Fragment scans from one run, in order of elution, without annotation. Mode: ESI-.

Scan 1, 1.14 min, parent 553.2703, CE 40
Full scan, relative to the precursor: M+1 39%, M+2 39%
33-100%: 485.2825. 8-33%: 254.2208	301.7821	253.2171. 0-8%: 469.2465	177.1092	280.0334	324.9691	59.0126	370.2937	142.0054	119.8500.

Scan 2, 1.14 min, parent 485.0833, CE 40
33-100%: 469.2498	62.9628	53.9195. 8-33%: 421.3114	53.9228	301.7878	78.9578	280.1227. 0-8%: 428.2092	429.2226.

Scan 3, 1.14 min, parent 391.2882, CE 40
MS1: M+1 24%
33-100%: 59.0125. 8-33%: 301.7925. 0-8%: 203.8385	314.7183	140.1213.

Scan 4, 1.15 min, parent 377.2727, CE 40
33-100%: 301.8030	320.3290	131.1278	317.9488	124.8544	55.0368.

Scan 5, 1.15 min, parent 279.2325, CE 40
33-100%: 279.2328. 0-8%: 96.9589	188.4833	196.7596.

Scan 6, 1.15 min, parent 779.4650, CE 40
33-100%: 485.2816	301.7856. 8-33%: 774.3485	59.0240	107.1407.

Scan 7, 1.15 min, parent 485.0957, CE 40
33-100%: 469.2506	62.9629. 8-33%: 421.3102	78.9578	53.9195	280.1227	53.9227. 0-8%: 301.7728	301.8098	455.2335	470.2533.

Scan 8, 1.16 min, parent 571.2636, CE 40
33-100%: 486.2852. 8-33%: 571.2630	487.2881	470.2529	301.7997	485.2806. 0-8%: 218.1992	284.1868	163.0289	474.3073	63.9779.

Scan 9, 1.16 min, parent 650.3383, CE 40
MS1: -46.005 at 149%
33-100%: 485.2820. 8-33%: 486.2874	110.6821	133.2846	273.9617	264.5134	56.3473.

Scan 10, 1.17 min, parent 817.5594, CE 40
33-100%: 485.2844	301.7773	168.8495	569.0590	349.1407	410.9701	158.8226. 8-33%: 117.0251.

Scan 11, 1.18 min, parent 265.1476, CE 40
33-100%: 96.9590	265.1476. 0-8%: 212.1157	96.9320	145.9550.

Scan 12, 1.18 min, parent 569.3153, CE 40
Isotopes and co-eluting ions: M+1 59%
33-100%: 485.2858	301.7811. 8-33%: 487.2925	423.2966.

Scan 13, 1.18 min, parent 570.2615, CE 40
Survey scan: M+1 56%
33-100%: 485.2816. 8-33%: 301.7978	570.2605	486.2834	469.2516	559.8730	207.2259	79.1109	254.0910	181.1445.

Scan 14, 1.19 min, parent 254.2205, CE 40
33-100%: 254.2203. 8-33%: 80.1179	210.3895.

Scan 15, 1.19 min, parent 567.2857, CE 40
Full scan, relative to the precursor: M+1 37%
33-100%: 485.2852	301.8041. 8-33%: 553.3700	477.5511	184.8714	520.8600	273.8645	157.9198.

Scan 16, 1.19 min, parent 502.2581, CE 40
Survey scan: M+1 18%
33-100%: 277.2168	301.7899	83.0633. 8-33%: 123.9503	296.2573	240.8549.

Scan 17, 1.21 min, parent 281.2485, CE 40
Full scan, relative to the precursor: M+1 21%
33-100%: 281.2484. 0-8%: 70.3107.

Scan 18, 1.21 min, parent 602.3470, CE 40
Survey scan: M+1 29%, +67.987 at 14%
33-100%: 301.7985	303.2327	528.3091. 8-33%: 266.7718	86.8686.

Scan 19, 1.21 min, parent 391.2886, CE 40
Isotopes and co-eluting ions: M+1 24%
33-100%: 59.0125. 0-8%: 301.8010	328.8468	74.9575	195.8764.

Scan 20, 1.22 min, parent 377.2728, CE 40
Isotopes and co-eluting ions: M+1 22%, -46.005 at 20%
33-100%: 301.7958	153.4571	180.5838	140.7364	300.3828	50.6349	51.6229	50.6274	58.2973.

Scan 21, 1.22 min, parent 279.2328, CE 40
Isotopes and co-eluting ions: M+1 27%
33-100%: 279.2328. 0-8%: 96.9595	112.8771.

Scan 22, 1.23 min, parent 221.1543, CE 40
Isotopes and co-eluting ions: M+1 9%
33-100%: 221.1542. 0-8%: 192.1885	59.0128	86.0250.

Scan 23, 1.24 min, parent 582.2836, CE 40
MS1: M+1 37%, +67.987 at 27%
33-100%: 303.2321	500.2780. 8-33%: 301.7915	78.9580	514.6786	140.8569	541.9171	59.8977	306.1256	373.8450	342.2477	380.6552.

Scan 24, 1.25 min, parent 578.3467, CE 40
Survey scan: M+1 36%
33-100%: 279.2333	504.3097. 8-33%: 301.7980	112.9286	119.9161	268.0631.

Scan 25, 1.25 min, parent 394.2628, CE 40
33-100%: 301.7995	61.9872	302.9655	325.7521	140.9600	59.0125.

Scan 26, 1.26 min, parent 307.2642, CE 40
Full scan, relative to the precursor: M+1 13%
33-100%: 307.2640. 8-33%: 301.8129	102.0249	134.0030.

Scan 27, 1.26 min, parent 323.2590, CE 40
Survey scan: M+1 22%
33-100%: 323.2614. 8-33%: 301.7939	177.3296	107.4524	150.6762	113.3069	66.7101	53.9224	51.5306	98.4912.

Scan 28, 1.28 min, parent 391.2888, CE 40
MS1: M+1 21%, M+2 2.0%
33-100%: 59.0125. 0-8%: 365.2156	301.8065	79.9625	189.8621.

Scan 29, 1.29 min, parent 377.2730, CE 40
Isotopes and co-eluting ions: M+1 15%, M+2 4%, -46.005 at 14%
33-100%: 301.7887	238.2534. 8-33%: 118.0005	234.9822	86.0251.

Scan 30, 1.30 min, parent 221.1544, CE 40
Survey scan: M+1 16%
33-100%: 221.1542. 0-8%: 101.9401	59.0126	122.9636.

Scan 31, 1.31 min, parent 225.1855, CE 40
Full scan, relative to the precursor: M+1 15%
33-100%: 225.1859. 0-8%: 73.9285	219.1860	95.9026.

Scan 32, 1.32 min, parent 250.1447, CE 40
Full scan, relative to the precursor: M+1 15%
33-100%: 250.1445. 0-8%: 61.9871	60.9500	115.0805.

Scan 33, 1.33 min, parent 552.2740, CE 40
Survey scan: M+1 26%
33-100%: 327.2336	301.7920	78.9579	267.2326	283.2434	292.0139	186.7835	56.0099.

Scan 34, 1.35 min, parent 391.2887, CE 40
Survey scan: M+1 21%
33-100%: 59.0125. 0-8%: 301.7755	76.2092	138.2299	113.8120	177.7058	109.7366	60.5608	111.8433	78.4597.

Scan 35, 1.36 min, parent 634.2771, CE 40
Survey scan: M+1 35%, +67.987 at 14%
33-100%: 301.7976	327.2319	552.2673. 8-33%: 78.9580.

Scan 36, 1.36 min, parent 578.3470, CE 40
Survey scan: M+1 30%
33-100%: 279.2335	504.3116	273.0850. 8-33%: 301.8055	495.8333	64.0957	59.0129.

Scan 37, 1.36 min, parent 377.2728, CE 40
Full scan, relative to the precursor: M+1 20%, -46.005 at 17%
33-100%: 301.7818	79.0531	57.0040	231.0877	56.9639.

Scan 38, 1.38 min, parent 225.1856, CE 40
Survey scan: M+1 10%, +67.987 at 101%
33-100%: 225.1851. 0-8%: 165.1721	59.2681	93.8886	78.5379	55.3832.

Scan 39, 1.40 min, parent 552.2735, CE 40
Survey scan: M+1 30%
33-100%: 327.2325	301.7922	78.9578	167.1168. 8-33%: 336.1484.

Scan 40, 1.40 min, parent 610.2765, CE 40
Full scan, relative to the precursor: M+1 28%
33-100%: 303.2321	528.2726	78.9577	140.0119. 8-33%: 301.7825	116.8525	222.2828	210.0264	184.1144.

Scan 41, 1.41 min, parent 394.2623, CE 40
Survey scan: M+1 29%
33-100%: 61.9872	301.7896. 8-33%: 354.3490	107.0329	102.9448.

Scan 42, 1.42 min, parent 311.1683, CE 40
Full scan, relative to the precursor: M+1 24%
33-100%: 311.1688	183.0114. 8-33%: 301.7838	226.8977	183.0898.

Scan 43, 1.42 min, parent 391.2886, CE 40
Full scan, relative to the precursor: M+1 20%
33-100%: 59.0125. 0-8%: 301.7865	255.2330	162.1712	154.0957.

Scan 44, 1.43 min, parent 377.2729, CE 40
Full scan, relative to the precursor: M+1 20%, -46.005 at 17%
33-100%: 301.7812	301.8138	241.5945	53.3334	72.2547	158.6425.

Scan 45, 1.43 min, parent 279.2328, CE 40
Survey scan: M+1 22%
33-100%: 279.2328. 0-8%: 265.7715	250.0507	92.9660.

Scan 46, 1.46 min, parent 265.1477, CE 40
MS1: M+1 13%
33-100%: 96.9588	265.1480. 0-8%: 131.8936	224.0796	96.0673.

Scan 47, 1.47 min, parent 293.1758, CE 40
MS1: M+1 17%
33-100%: 221.1539	293.1774	193.1591	236.1056	220.1460. 8-33%: 249.1858	136.0881	192.1150	96.9589. 0-8%: 120.0278.

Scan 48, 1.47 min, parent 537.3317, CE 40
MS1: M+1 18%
33-100%: 255.2322	301.8002	93.8793. 8-33%: 146.0067	221.1339	60.0826.

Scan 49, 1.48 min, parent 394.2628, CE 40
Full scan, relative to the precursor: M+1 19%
33-100%: 61.9872	301.7766	301.8119	372.1619	271.8726.

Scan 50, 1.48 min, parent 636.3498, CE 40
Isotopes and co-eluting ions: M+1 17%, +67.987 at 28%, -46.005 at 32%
33-100%: 59.0125	141.0162. 8-33%: 301.7859	398.0663	559.1403	87.9801	221.2366.

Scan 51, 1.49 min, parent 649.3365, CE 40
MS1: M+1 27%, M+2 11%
33-100%: 649.3348	78.9576	152.9950	301.7903	241.0123	396.9294. 8-33%: 99.0868.

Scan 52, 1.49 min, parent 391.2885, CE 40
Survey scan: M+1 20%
33-100%: 59.0125. 0-8%: 301.7729	301.8064	99.3244	140.5943.

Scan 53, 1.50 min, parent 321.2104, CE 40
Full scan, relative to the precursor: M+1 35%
33-100%: 321.2100	96.9588. 0-8%: 53.9148	238.1132	74.0799	202.9909	235.1056	77.9463.

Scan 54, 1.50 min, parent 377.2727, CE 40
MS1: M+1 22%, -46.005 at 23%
33-100%: 301.7774	134.8611	301.8117	189.9207.

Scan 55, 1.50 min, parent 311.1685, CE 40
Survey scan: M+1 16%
33-100%: 311.1682	183.0119. 0-8%: 211.0696.

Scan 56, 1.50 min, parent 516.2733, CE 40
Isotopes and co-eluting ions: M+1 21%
33-100%: 291.2334	301.7832	235.1502	134.1472. 8-33%: 206.1192	119.9854	201.7675	51.9577.

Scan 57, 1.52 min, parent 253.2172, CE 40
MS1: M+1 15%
33-100%: 253.2171. 0-8%: 151.9145.

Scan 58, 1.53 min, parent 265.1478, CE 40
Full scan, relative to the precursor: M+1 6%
33-100%: 96.9589	265.1477. 0-8%: 122.7532	73.5988	54.4749	74.6982.

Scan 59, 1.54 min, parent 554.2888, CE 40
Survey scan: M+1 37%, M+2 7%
33-100%: 329.2502	301.7780	255.2353	301.8134	498.0467	184.1661	78.9578	120.9374. 8-33%: 113.8931.

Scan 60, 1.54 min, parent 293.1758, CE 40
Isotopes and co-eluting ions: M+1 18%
33-100%: 221.1544	193.1588	293.1760	236.1046	220.1456	136.0883	192.1146	96.9591. 8-33%: 249.1868	206.1182	240.0986	71.8914.

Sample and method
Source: Homo sapiens; Rickettsia parkeri
Acquired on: Thermo Q Exactive HF hybrid Orbitrap
Run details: strain: A549; time: 4 days; treatment: Rickettsia parkeri infection; material: A549 cells
Dataset: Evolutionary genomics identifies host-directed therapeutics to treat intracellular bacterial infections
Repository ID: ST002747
